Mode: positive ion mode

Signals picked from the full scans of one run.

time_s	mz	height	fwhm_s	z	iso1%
249	704.213	2.7e4	1	-	-
249	513.452	2.2e4	2	-	-
249	899.545	2.2e4	3	-	-
249	353.219	1.9e4	4	-	-
249	605.707	5.9e4	2	3	99
249	604.349	5.6e4	2	2	79
249	614.355	5.4e4	2	-	-
249	893.797	4.8e4	1	-	-
249	610.354	4.7e4	2	-	-
249	717.249	4.6e4	1	-	-
249	600.050	4.4e4	2	-	-
249	613.853	4.2e4	2	-	-
249	720.620	4.2e4	2	-	-
249	606.851	4.2e4	2	2	78
249	612.353	4.0e4	1	-	-
249	603.850	4.0e4	1	-	-
249	720.419	3.9e4	1	-	-
249	729.229	3.8e4	1	-	-
249	606.706	3.6e4	1	3	155
249	720.221	3.5e4	1	-	-
249	892.048	2.4e4	1	-	-
249	727.650	6.1e4	2	1	73
249	609.561	6.1e4	2	-	-
249	605.557	6.0e4	1	-	-
249	726.658	5.0e4	2	-	-
249	243.149	4.9e4	5	-	-
249	605.204	4.6e4	1	-	-
249	620.360	4.4e4	2	-	-
249	903.312	4.4e4	2	-	-
249	601.349	4.3e4	2	-	-
249	904.549	4.3e4	2	-	-
249	903.562	3.8e4	1	-	-
249	726.052	3.2e4	2	-	-
249	558.354	2.3e4	2	-	-
250	617.542	6.0e4	2	2	95
250	737.042	5.9e4	2	-	-
250	615.891	5.8e4	1	-	-
250	625.362	5.8e4	2	-	-
250	634.888	5.2e4	3	3	64
250	736.846	5.1e4	2	-	-
250	613.062	4.8e4	2	-	-
250	265.163	4.8e4	2	-	-
250	620.881	4.3e4	2	3	115
250	538.324	4.2e4	3	-	-
250	531.612	4.2e4	2	-	-
250	915.556	4.0e4	1	-	-
250	915.799	3.9e4	1	-	-
250	617.856	3.7e4	2	2	116
250	729.427	3.7e4	1	-	-
250	621.358	3.5e4	2	2	98
250	532.321	3.4e4	2	-	-
250	737.831	3.3e4	1	-	-
250	734.855	3.2e4	1	-	-
250	530.763	3.1e4	1	-	-
250	738.031	3.0e4	1	-	-
250	627.866	3.0e4	2	-	-
250	612.566	2.9e4	1	-	-
250	624.224	6.4e4	2	3	180
250	752.875	5.7e4	2	-	-
250	622.723	5.6e4	2	-	-
250	746.052	5.6e4	2	-	-
250	547.333	5.4e4	4	-	-
250	550.622	5.1e4	3	-	-
250	538.618	5.0e4	2	-	-
250	752.674	4.8e4	2	-	-
250	745.257	4.8e4	2	-	-
250	627.223	4.5e4	1	2	104
250	625.717	4.5e4	2	-	-
250	534.766	3.9e4	2	-	-
250	754.859	3.6e4	2	-	-
250	746.250	3.5e4	1	-	-
250	926.562	3.5e4	1	-	-
250	628.865	3.4e4	1	2	77
250	936.332	3.4e4	1	-	-
250	937.567	3.2e4	2	-	-
250	632.366	3.0e4	1	-	-
250	543.340	2.9e4	2	-	-
250	545.314	2.7e4	1	-	-
250	739.432	2.6e4	1	-	-
250	732.426	2.3e4	1	-	-
250	619.065	2.2e4	1	-	-
250	634.728	6.4e4	2	2	52
250	762.672	6.2e4	2	-	-
250	642.078	6.1e4	2	-	-
250	762.467	5.9e4	2	1	70
250	635.386	5.6e4	5	3	138
250	630.075	5.5e4	2	-	-
250	544.189	5.2e4	2	-	-
250	745.848	5.2e4	2	-	-
250	543.483	5.0e4	2	-	-
250	754.658	4.8e4	2	-	-
250	761.473	4.8e4	2	-	-
250	636.370	4.7e4	2	-	-
250	753.464	4.5e4	2	1	76
250	550.921	4.2e4	2	-	-
250	544.342	4.0e4	2	-	-
250	551.469	4.0e4	1	-	-
250	544.762	3.9e4	2	-	-
250	642.375	3.9e4	2	-	-
250	755.441	3.9e4	1	-	-
250	543.771	3.8e4	1	-	-
250	635.077	3.7e4	1	-	-
250	753.072	3.6e4	1	-	-
250	554.625	3.6e4	2	-	-
250	623.359	3.5e4	3	-	-
250	544.619	3.3e4	2	-	-
250	545.050	3.2e4	2	-	-
250	948.574	3.1e4	1	-	-
250	763.257	2.8e4	1	-	-
250	539.310	2.4e4	2	-	-
251	646.067	5.9e4	2	-	-
251	549.923	5.6e4	2	-	-
251	771.271	5.4e4	2	-	-
251	549.778	5.3e4	2	-	-
251	642.725	5.2e4	2	-	-
251	646.233	5.0e4	2	3	175
251	771.476	4.9e4	2	-	-
251	643.728	4.8e4	3	-	-
251	650.234	4.8e4	2	-	-
251	551.190	4.8e4	2	-	-
251	761.678	4.5e4	2	-	-
251	556.913	4.5e4	2	-	-
251	642.233	4.4e4	2	-	-
251	553.623	4.4e4	1	-	-
251	770.482	4.3e4	1	-	-
251	557.324	4.3e4	2	-	-
251	638.899	4.2e4	1	-	-
251	641.228	4.2e4	2	-	-
251	762.271	4.0e4	2	-	-
251	644.736	4.0e4	2	-	-
251	643.375	3.6e4	2	2	111
251	557.060	3.6e4	2	-	-
251	633.720	3.6e4	2	2	83
251	637.399	3.6e4	2	-	-
251	771.675	3.6e4	2	-	-
251	640.373	3.5e4	1	-	-
251	649.879	3.2e4	2	2	124
251	633.370	3.1e4	1	2	101
251	556.347	3.1e4	3	-	-
251	958.347	3.0e4	1	-	-
251	959.580	2.7e4	1	-	-
251	758.463	2.4e4	3	-	-
251	652.249	6.4e4	2	3	79
251	568.641	6.2e4	2	-	-
251	562.496	6.2e4	2	-	-
251	563.207	5.7e4	2	-	-
251	645.246	5.5e4	2	-	-
251	563.769	5.2e4	2	-	-
251	562.353	5.1e4	2	-	-
251	553.775	5.1e4	2	-	-
251	647.378	5.1e4	2	-	-
251	648.378	5.0e4	2	2	64
251	652.908	4.9e4	2	2	123
251	556.207	4.7e4	2	-	-
251	556.061	4.7e4	2	-	-
251	780.280	4.4e4	2	-	-
251	563.633	3.9e4	2	-	-
251	559.929	3.9e4	2	-	-
251	780.480	3.8e4	2	-	-
251	563.909	3.8e4	2	-	-
251	781.270	3.7e4	2	-	-
251	554.470	3.7e4	2	-	-
251	656.739	3.6e4	2	2	75
251	770.284	3.6e4	2	-	-
251	652.087	3.4e4	2	3	136
251	561.787	3.4e4	2	-	-
251	558.322	3.3e4	1	-	-
251	564.476	3.3e4	2	-	-
251	560.055	3.3e4	2	-	-
251	560.471	3.3e4	1	-	-
251	566.347	3.1e4	2	-	-
251	771.071	3.1e4	2	-	-
251	656.884	3.0e4	3	2	99
251	670.407	2.9e4	4	-	-
251	565.781	2.5e4	1	-	-
251	569.345	6.0e4	2	-	-
251	569.636	5.8e4	2	-	-
251	569.488	5.7e4	2	-	-
251	557.472	5.4e4	2	-	-
251	652.406	5.3e4	3	3	76
251	780.078	4.9e4	2	1	79
251	575.088	4.8e4	2	-	-
251	659.589	4.6e4	2	2	67
251	562.638	4.3e4	2	-	-
251	567.937	4.2e4	2	-	-
251	569.204	4.0e4	2	-	-
251	779.087	3.7e4	2	-	-
251	560.778	3.7e4	2	-	-
251	787.894	3.3e4	2	-	-
251	679.415	3.3e4	5	-	-
251	573.480	3.2e4	1	-	-
251	570.330	3.2e4	2	-	-
251	790.080	2.9e4	2	-	-
251	567.476	2.9e4	1	-	-
251	661.885	2.9e4	2	2	76
251	571.786	2.8e4	2	-	-
251	658.383	2.7e4	2	-	-
251	666.920	2.7e4	2	3	147
251	561.937	2.7e4	1	-	-
251	662.068	2.6e4	2	-	-
